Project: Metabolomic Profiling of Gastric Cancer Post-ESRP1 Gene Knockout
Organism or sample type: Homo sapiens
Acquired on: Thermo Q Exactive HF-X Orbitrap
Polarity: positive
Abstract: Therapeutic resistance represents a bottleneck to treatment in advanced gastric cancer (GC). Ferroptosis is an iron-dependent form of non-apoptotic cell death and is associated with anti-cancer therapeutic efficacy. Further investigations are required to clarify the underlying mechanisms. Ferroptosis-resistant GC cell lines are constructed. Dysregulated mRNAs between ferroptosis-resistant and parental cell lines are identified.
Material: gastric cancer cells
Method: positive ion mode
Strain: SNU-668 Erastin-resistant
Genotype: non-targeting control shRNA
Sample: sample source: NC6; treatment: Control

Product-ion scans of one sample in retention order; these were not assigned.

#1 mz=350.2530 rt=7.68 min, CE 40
```
68.983=20
77.009=17
172.979=16
190.987=31
202.929=16
208.119=19
208.956=24
209.957=17
210.952=20
222.133=47
230.925=17
236.150=20
240.146=16
248.935=56
249.936=23
250.167=16
266.950=29
284.910=66
285.913=24
298.204=18
300.217=24
302.232=62
303.234=17
304.247=70
305.251=17
318.226=61
320.242=224
321.243=55
322.258=747
323.260=189
326.959=22
332.241=40
338.250=32
340.269=333
341.271=82
350.252=999
```

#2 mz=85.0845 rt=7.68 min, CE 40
```
56.965=999
69.070=150
71.953=439
72.029=196
80.105=141
```

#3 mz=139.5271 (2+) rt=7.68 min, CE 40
```
56.965=51
57.935=130
58.954=80
82.014=71
98.002=22
98.962=110
98.999=21
99.029=362
99.980=94
100.024=71
116.013=42
116.972=551
117.009=42
117.039=999
117.990=186
128.019=36
135.050=186
136.001=49
```

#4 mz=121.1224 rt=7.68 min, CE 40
```
65.039=380
72.088=322
79.054=371
91.055=539
93.070=999
99.028=360
100.025=387
107.145=331
```

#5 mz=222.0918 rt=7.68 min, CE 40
```
58.998=52
60.951=254
68.982=188
78.961=999
79.962=75
82.014=103
84.960=96
86.993=92
96.972=160
99.029=49
101.977=278
110.009=126
117.039=77
119.987=545
120.988=51
128.019=250
137.997=169
139.018=476
157.029=415
157.070=55
158.030=59
162.035=229
163.037=56
172.082=101
180.045=166
180.915=58
180.958=93
181.065=80
190.091=78
198.926=473
199.078=100
199.925=130
200.076=257
203.972=67
216.937=66
218.088=50
```

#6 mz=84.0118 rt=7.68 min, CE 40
```
56.965=21
63.023=435
72.028=999
81.033=36
84.012=129
```

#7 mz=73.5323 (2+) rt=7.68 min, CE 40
```
62.024=512
62.525=79
63.023=65
71.030=999
71.530=170
72.028=103
80.035=37
82.014=241
83.015=35
84.012=28
100.025=158
```

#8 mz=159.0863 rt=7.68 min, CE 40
```
58.954=495
58.998=202
75.983=26
76.964=863
77.009=34
82.014=163
84.960=50
94.975=181
99.029=275
99.980=557
100.024=155
100.981=30
101.027=23
110.009=29
112.985=20
116.973=22
117.009=23
117.040=621
117.959=32
117.990=999
118.041=101
118.992=61
119.037=46
119.056=115
128.019=51
135.050=106
136.001=292
137.001=33
137.022=71
137.066=35
140.055=49
141.006=29
155.033=56
157.071=36
```

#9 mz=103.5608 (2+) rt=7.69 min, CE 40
```
60.081=21
62.024=485
62.525=93
63.023=65
71.030=999
71.530=193
72.028=128
73.532=24
80.035=75
80.536=40
82.014=423
82.537=51
83.015=67
84.011=61
100.024=388
101.026=63
102.022=51
118.035=41
```

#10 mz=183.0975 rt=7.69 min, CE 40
```
58.998=478
60.951=153
77.009=81
82.014=922
83.015=94
97.969=95
98.978=163
99.029=439
100.024=999
100.981=135
101.026=131
101.977=364
105.033=166
113.964=334
116.989=250
117.040=735
117.990=125
118.036=163
118.991=229
119.055=396
119.988=652
126.973=81
134.999=239
135.050=117
137.066=120
137.998=160
140.055=370
141.959=115
142.071=172
143.003=87
144.983=192
157.071=98
158.066=85
162.993=304
163.995=83
172.978=185
```

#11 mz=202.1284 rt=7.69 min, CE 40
```
58.998=402
60.951=247
76.964=109
77.965=165
78.961=543
82.014=243
99.029=313
99.979=169
100.024=253
100.981=194
101.977=516
117.040=480
117.990=213
118.991=384
119.055=382
119.988=999
136.000=109
137.000=170
137.066=122
137.998=264
139.019=219
140.056=195
142.071=158
143.004=98
156.038=301
157.030=164
157.071=276
159.089=110
162.034=161
163.994=104
164.992=107
173.978=114
174.976=126
180.045=129
191.989=291
192.986=269
```

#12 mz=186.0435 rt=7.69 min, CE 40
```
62.949=22
68.983=61
84.960=999
85.973=74
86.993=52
99.029=58
100.956=29
101.027=41
102.023=21
102.970=51
103.984=167
105.004=28
116.952=76
117.040=99
117.961=36
118.041=30
118.967=80
119.037=62
119.975=69
121.994=260
125.986=47
126.999=41
127.024=55
135.050=22
140.003=62
145.009=218
145.035=262
146.035=40
162.993=72
163.021=49
163.048=59
164.042=36
180.959=32
```
